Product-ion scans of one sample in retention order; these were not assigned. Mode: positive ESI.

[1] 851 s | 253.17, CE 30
#m/e  Intensity
58.83  29
63.41  38
63.44  42
65.99  39
66.00  36
66.01  43
68.71  50
70.00  36
74.31  34
86.19  34
114.62  40
120.45  33
151.93  38
171.72  35
204.90  35
224.21  100
231.54  41
238.11  35
243.96  36

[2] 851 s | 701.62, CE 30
#m/e  Intensity
53.72  44
56.65  40
62.97  42
64.67  42
65.34  61
65.43  41
65.46  41
65.51  50
65.55  43
73.01  57
73.77  47
74.16  43
95.10  48
102.43  47
113.58  50
114.51  44
114.96  41
115.56  43
118.91  45
126.62  45
138.04  44
165.40  46
212.96  48
224.84  63
224.85  100
454.15  49

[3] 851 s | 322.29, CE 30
#m/e  Intensity
51.11  41
52.47  41
53.54  39
53.68  45
58.98  42
60.52  43
68.04  50
68.12  41
70.96  45
74.04  46
77.15  45
92.51  48
92.74  43
102.13  50
123.17  44
171.32  48
192.21  48
219.59  43
224.56  100
289.91  50
301.50  56

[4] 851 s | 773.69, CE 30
#m/e  Intensity
58.65  43
63.37  44
75.59  46
76.60  45
99.43  43
109.06  47
117.47  43
128.17  49
132.03  51
134.52  45
134.60  45
174.73  41
186.99  48
301.48  73
301.50  100
334.92  44
460.05  54
703.42  54

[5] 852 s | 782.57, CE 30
#m/e  Intensity
62.93  51
65.42  58
65.44  47
66.63  42
68.12  58
68.14  68
74.17  51
77.20  41
81.07  53
86.80  44
94.69  41
106.43  45
106.59  39
126.34  44
141.86  44
157.41  46
211.25  47
225.60  100
273.91  46
560.08  52
766.06  50

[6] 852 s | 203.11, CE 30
#m/e  Intensity
52.61  62
55.37  63
58.72  59
58.93  58
60.57  64
60.70  59
62.85  80
62.88  70
62.95  56
65.32  61
65.43  100
68.14  67
70.97  67
74.09  68
78.70  66
80.78  72
92.60  66
102.09  72
119.18  75
128.40  62
175.97  64
177.68  79
201.44  70

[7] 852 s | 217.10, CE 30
#m/e  Intensity
62.93  75
65.36  67
91.06  70
94.31  70
99.77  71
123.30  77
132.19  86
140.07  76
142.55  67
151.87  82
155.19  100
167.37  73
172.05  86
214.12  84

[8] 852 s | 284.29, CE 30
#m/e  Intensity
52.27  34
55.99  31
58.93  35
59.89  31
60.31  34
62.68  38
63.43  48
64.54  35
68.64  35
68.67  33
71.56  40
73.76  34
93.79  34
112.50  34
142.60  33
150.63  41
168.11  36
173.63  38
183.08  35
191.46  36
223.59  100
240.88  33
274.19  36

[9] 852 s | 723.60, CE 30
#m/e  Intensity
60.10  48
60.57  47
60.58  52
62.95  47
63.01  44
68.23  62
68.25  48
71.07  75
71.11  65
71.98  54
74.13  55
74.63  60
76.89  43
78.30  44
79.08  46
83.21  51
84.55  49
97.50  46
99.11  45
148.90  47
151.72  45
185.01  64
212.77  53
271.36  47
301.48  100
301.50  69
324.30  54
350.48  50

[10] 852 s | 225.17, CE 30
#m/e  Intensity
50.02  19
53.65  19
63.03  20
63.07  19
64.64  21
65.58  24
65.63  20
68.25  23
68.28  18
68.29  18
68.29  22
68.32  25
71.01  20
71.14  26
72.79  20
74.28  21
77.48  22
79.68  20
92.95  28
97.57  20
102.10  23
155.37  22
176.10  21
194.77  20
197.02  19
197.23  22
220.88  100
220.90  55

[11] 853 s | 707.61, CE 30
#m/e  Intensity
56.89  40
62.17  37
62.90  36
62.91  40
62.96  41
64.19  36
65.42  47
65.44  39
65.51  40
68.14  40
68.16  37
68.20  40
72.74  36
74.17  42
82.51  39
84.57  38
85.49  41
87.03  40
126.85  42
223.85  100
274.89  41
274.91  44
276.40  39
301.49  54
317.30  45
347.38  36
380.41  44
665.41  43

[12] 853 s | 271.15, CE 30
#m/e  Intensity
52.39  23
52.76  27
53.71  25
61.98  23
62.55  21
62.93  25
65.43  24
65.43  23
65.45  27
65.47  27
68.15  30
68.17  25
68.17  42
68.17  29
74.09  28
74.10  25
77.35  29
77.40  32
102.98  24
103.47  28
155.92  26
156.10  28
185.32  24
221.92  52
221.93  100

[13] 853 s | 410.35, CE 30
#m/e  Intensity
65.32  45
65.34  41
65.37  43
65.38  47
65.53  44
73.49  45
74.12  47
77.38  42
80.84  50
84.43  50
103.61  49
106.19  49
113.90  58
131.05  44
145.81  48
203.51  57
222.89  100
222.90  100
301.49  62
359.12  49

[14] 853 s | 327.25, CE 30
#m/e  Intensity
51.89  32
54.42  39
57.18  35
60.57  35
61.28  35
62.81  31
62.91  34
65.32  39
65.35  44
68.04  42
70.99  34
73.96  32
74.04  31
77.58  39
77.68  35
80.68  35
84.43  31
88.48  37
107.90  32
203.33  45
225.63  100
233.76  37
301.49  52

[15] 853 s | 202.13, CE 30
#m/e  Intensity
63.41  96
63.43  83
65.95  85
69.76  90
70.83  100
77.97  100
81.11  92
90.93  85
136.63  89
187.27  94

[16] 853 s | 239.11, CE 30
#m/e  Intensity
52.02  31
53.71  36
60.48  29
60.66  27
61.86  31
62.86  33
62.95  31
65.39  37
65.45  35
67.61  36
68.13  35
70.96  36
71.00  39
77.31  35
77.38  32
83.74  32
107.59  37
120.49  34
176.05  31
192.92  32
203.11  35
208.16  33
224.41  100

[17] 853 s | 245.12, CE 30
#m/e  Intensity
52.96  23
55.64  22
59.32  20
62.87  21
65.40  25
65.45  25
65.53  22
77.31  28
78.06  25
79.38  27
97.75  25
104.24  24
119.79  25
124.26  24
134.36  24
223.23  100

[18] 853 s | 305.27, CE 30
#m/e  Intensity
53.13  32
54.63  35
56.51  34
60.53  45
60.63  40
65.32  37
65.36  50
70.87  50
81.74  38
84.12  38
92.46  40
92.52  41
106.15  44
199.96  43
203.16  39
221.55  36
301.50  100

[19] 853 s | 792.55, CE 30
#m/e  Intensity
55.28  20
62.87  34
62.89  23
63.46  21
65.38  25
65.39  20
65.41  21
67.17  20
70.89  26
109.53  21
115.46  20
148.33  20
168.24  23
222.60  100
323.58  22
347.43  20

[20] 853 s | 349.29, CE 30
#m/e  Intensity
60.93  43
60.93  43
61.06  46
63.44  44
68.68  42
71.54  53
87.88  42
89.35  42
103.13  47
124.32  43
125.76  44
136.52  44
200.91  43
222.58  77
222.60  100
226.79  41
301.48  65

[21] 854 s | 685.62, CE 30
#m/e  Intensity
56.35  79
59.64  69
62.95  83
65.47  73
68.14  100
68.20  87
68.20  81
71.03  87
74.12  80
76.32  75
78.92  75
79.95  71
89.51  81
93.64  76
177.07  86
217.10  78
234.91  82
235.90  77
268.83  90
341.16  78
346.39  100
396.00  81
410.74  83
422.86  87
431.41  94
455.45  93
479.71  94
486.29  90

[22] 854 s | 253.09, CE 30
#m/e  Intensity
50.47  66
50.58  71
56.09  62
56.13  69
59.70  74
62.92  78
64.86  66
65.53  78
89.55  84
107.68  69
122.45  76
125.85  70
131.78  71
240.12  100

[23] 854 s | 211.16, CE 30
#m/e  Intensity
62.90  100
68.13  92
83.37  91
84.45  89
96.24  78
103.82  93
172.23  81

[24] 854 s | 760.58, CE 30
#m/e  Intensity
56.45  20
56.96  22
60.58  23
63.02  23
65.59  29
65.68  22
68.36  23
83.39  23
88.75  23
111.53  23
121.43  21
140.54  25
182.05  22
184.07  32
222.40  100
301.49  38
492.32  29
629.27  25
743.38  22
758.30  25

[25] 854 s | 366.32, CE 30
#m/e  Intensity
51.18  14
53.02  13
53.88  16
59.80  16
63.12  17
68.48  14
71.41  18
72.30  15
72.74  16
76.56  15
77.71  15
90.20  16
120.05  15
120.70  14
132.09  14
137.38  16
146.15  16
170.04  14
221.35  100
229.09  16
244.26  17
285.85  15
301.48  18
301.49  27
347.91  15

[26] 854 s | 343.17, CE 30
#m/e  Intensity
61.05  29
66.12  32
66.17  30
66.22  33
68.85  26
68.89  28
68.98  28
71.00  28
71.41  27
74.86  31
78.00  30
81.74  30
83.03  28
83.94  25
100.94  28
103.16  29
160.67  28
165.79  29
185.10  28
222.67  100
222.68  58
301.49  47

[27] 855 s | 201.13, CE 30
#m/e  Intensity
53.27  49
61.25  53
62.86  63
71.84  59
74.17  100
107.45  56
107.50  57
124.26  58
140.78  60
150.44  63

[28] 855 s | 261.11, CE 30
#m/e  Intensity
65.34  43
65.46  55
68.16  51
70.83  45
74.08  50
80.69  45
84.33  51
120.08  50
134.71  50
152.53  44
180.18  57
196.30  48
205.47  48
206.58  48
208.83  45
224.87  58
224.88  100
236.32  46
238.76  54

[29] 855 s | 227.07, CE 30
#m/e  Intensity
58.40  60
58.75  47
58.80  50
63.37  56
63.45  60
63.48  65
66.05  64
67.84  55
71.67  50
73.00  56
78.04  55
89.32  64
103.32  49
115.27  65
130.15  54
155.44  55
185.29  55
193.04  53
194.65  53
214.23  58
219.73  64
224.86  63
224.87  100

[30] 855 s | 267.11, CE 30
#m/e  Intensity
50.11  33
52.20  30
54.08  35
56.73  34
60.54  33
60.62  31
63.03  40
65.47  42
68.09  36
68.64  38
70.99  30
71.06  36
74.09  38
96.18  32
102.28  38
108.03  38
133.68  36
137.29  36
147.38  32
151.03  34
224.93  100
249.54  35

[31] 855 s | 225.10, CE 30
#m/e  Intensity
50.11  66
52.40  66
62.84  100
62.87  80
62.88  75
62.90  67
62.90  74
65.41  92
65.43  74
68.10  91
68.60  63
70.94  64
70.98  83
73.77  72
73.99  76
84.68  70
92.71  77
103.32  72
108.91  73
121.89  71
137.09  75
138.14  76
188.05  73
188.27  66
194.59  66

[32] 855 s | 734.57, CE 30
#m/e  Intensity
56.43  41
58.21  36
62.83  44
62.92  36
65.32  37
65.38  36
67.61  38
68.04  42
71.18  41
77.19  36
94.34  39
103.64  46
122.60  41
129.14  37
181.65  38
194.66  36
198.13  37
205.94  43
224.93  100
228.49  41
289.37  40
322.83  47
382.29  40
436.10  43
572.11  49

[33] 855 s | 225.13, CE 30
#m/e  Intensity
52.85  72
55.06  71
62.81  71
65.34  76
65.76  77
73.63  71
73.93  88
73.98  100
77.19  76
93.94  79
96.89  71
100.54  74
107.92  66
149.84  70

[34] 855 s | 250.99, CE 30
#m/e  Intensity
56.56  39
63.37  50
65.90  48
71.58  47
74.70  56
95.78  52
101.69  54
123.96  47
131.98  54
192.47  45
224.26  52
224.27  100

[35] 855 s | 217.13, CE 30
#m/e  Intensity
62.64  86
62.65  73
62.71  95
65.05  79
67.51  77
73.78  88
75.97  78
82.80  100
84.16  91
84.97  86
91.54  96
98.61  77
103.45  81
132.82  79
171.20  82
199.01  85

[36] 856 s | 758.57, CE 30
#m/e  Intensity
56.88  19
62.70  25
65.17  20
65.24  22
67.90  26
84.22  21
86.40  20
121.72  20
122.76  23
140.34  20
153.90  22
164.70  22
222.59  100
241.17  21
251.87  19
281.00  19
301.48  23
376.27  23
386.78  19
469.95  19
518.17  21
617.44  19
713.01  17
743.63  20
745.83  19

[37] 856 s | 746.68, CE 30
#m/e  Intensity
57.63  31
59.38  29
60.28  31
62.58  28
65.15  31
65.18  26
65.54  28
67.87  35
76.87  27
76.87  30
76.98  30
79.69  32
80.35  26
89.97  28
104.01  30
136.53  33
181.67  39
210.36  30
301.49  100
309.42  26
460.58  32
482.74  30

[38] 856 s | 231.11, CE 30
#m/e  Intensity
62.70  18
62.98  21
63.01  19
65.50  18
65.50  16
65.55  19
65.56  18
68.21  22
68.26  17
71.06  26
71.13  21
74.19  24
77.47  23
80.43  19
82.34  27
118.98  23
122.27  21
122.49  21
221.09  100
221.10  39
222.09  23

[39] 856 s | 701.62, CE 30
#m/e  Intensity
52.43  41
58.07  50
59.75  41
63.04  58
65.51  48
65.56  58
65.58  45
68.23  45
68.27  73
71.14  52
72.36  46
72.89  50
77.47  42
107.77  50
118.43  46
120.21  46
124.87  44
146.98  54
246.92  45
249.05  43
275.00  47
301.48  100
301.50  97
327.98  48
385.64  55
437.50  46
542.02  52

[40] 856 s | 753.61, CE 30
#m/e  Intensity
54.14  55
62.81  62
63.02  54
65.43  69
65.46  70
68.14  67
68.19  76
78.81  50
80.49  53
85.74  56
90.99  55
92.90  64
98.19  63
102.10  76
104.12  51
121.87  57
125.88  60
131.42  54
167.56  63
194.80  69
225.41  100
280.10  58
280.85  54
309.77  56
412.25  62

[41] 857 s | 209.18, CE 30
#m/e  Intensity
53.92  67
54.42  82
58.67  71
59.64  78
62.61  74
62.87  86
62.97  71
65.35  85
68.10  100
70.89  96
77.10  76
77.32  76
80.80  72
84.61  72
103.59  80
104.11  99
106.25  76
148.21  70
193.91  83
201.25  76

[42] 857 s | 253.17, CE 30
#m/e  Intensity
51.83  23
52.30  22
56.15  26
62.90  24
65.41  27
65.49  21
68.20  26
71.02  28
73.99  38
77.32  27
80.79  25
89.88  25
93.38  25
97.32  25
98.84  27
101.27  27
106.95  23
125.32  23
139.59  26
140.60  25
212.53  26
221.79  100
221.81  51

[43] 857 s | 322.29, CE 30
#m/e  Intensity
50.02  39
52.69  40
53.48  42
58.60  39
65.28  50
65.37  41
65.39  49
66.34  38
67.71  45
67.93  48
68.03  58
68.03  54
96.04  41
98.12  50
105.71  53
113.30  47
123.75  42
123.76  44
129.27  42
142.40  46
172.21  44
191.88  42
222.61  53
225.24  70
225.25  100
267.33  41

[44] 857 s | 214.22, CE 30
#m/e  Intensity
50.09  87
50.97  80
58.20  92
62.37  82
62.81  95
65.36  100
73.40  84
77.20  78
84.82  82
89.32  98
102.10  100
103.47  92
118.11  83
123.59  81
142.30  79
169.81  88
170.25  93
172.87  85
174.59  85

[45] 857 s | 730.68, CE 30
#m/e  Intensity
51.37  37
59.58  34
60.89  40
63.27  38
63.42  36
63.47  36
63.93  35
70.18  39
71.62  39
72.31  42
73.75  38
75.39  36
78.08  37
93.25  43
95.09  40
104.95  36
225.11  41
228.79  42
301.48  100
301.50  52
408.02  43
408.06  44
415.51  40
543.05  40

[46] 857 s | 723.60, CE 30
#m/e  Intensity
58.27  45
62.94  56
65.51  61
65.57  45
70.34  49
71.08  44
73.94  49
84.54  49
89.73  49
92.66  46
120.31  46
131.27  49
204.89  57
212.89  45
222.46  52
225.60  100
349.18  48

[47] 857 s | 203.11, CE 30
#m/e  Intensity
60.72  81
62.99  76
70.93  83
74.05  82
81.37  91
81.94  83
82.42  88
86.07  85
110.25  84
111.92  88
121.72  100
130.22  95
137.48  89
172.12  84

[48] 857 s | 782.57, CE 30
#m/e  Intensity
59.16  58
61.79  52
62.92  63
63.98  67
65.41  71
68.16  60
70.08  53
71.51  62
104.14  54
120.14  58
149.69  51
157.00  53
171.00  60
179.34  56
180.47  57
213.65  59
213.66  61
225.15  83
225.16  100
301.49  66
393.02  64
430.38  70
509.88  64
578.77  67
711.21  58
760.17  59

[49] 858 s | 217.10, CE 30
#m/e  Intensity
55.07  99
57.10  94
60.49  88
60.64  87
65.16  71
65.35  73
65.41  71
65.42  80
65.43  74
68.07  96
86.62  76
87.16  83
101.53  100
112.16  77
136.99  83

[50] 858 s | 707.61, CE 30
#m/e  Intensity
59.76  35
59.89  36
60.64  34
61.69  33
62.85  31
65.43  33
65.44  37
68.17  37
72.45  32
86.31  35
97.41  36
97.79  33
129.88  39
150.74  35
155.74  41
160.55  39
160.72  33
160.99  32
181.18  39
198.86  34
224.92  100
224.93  40
250.29  44
548.74  37
614.70  36
638.91  47
670.68  38
698.08  36

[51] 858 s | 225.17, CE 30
#m/e  Intensity
62.90  74
62.92  84
65.43  100
65.44  98
65.51  99
74.14  84
74.14  78
86.50  74
88.40  82
90.92  84
99.85  71
114.15  76
147.66  80
175.68  86
190.84  75

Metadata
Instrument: Thermo Q Exactive HF-X Orbitrap
Method: reversed phase C30, polarity switching
Run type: pooled QC
Sample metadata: sec fraction: QC Pool; material: Blood (plasma); chromatography: Reversed phase; Thermo Accucore C30 (150 x 2.1 mm, 2.6 µm); sample source: Plasma VLDL Fraction
Title: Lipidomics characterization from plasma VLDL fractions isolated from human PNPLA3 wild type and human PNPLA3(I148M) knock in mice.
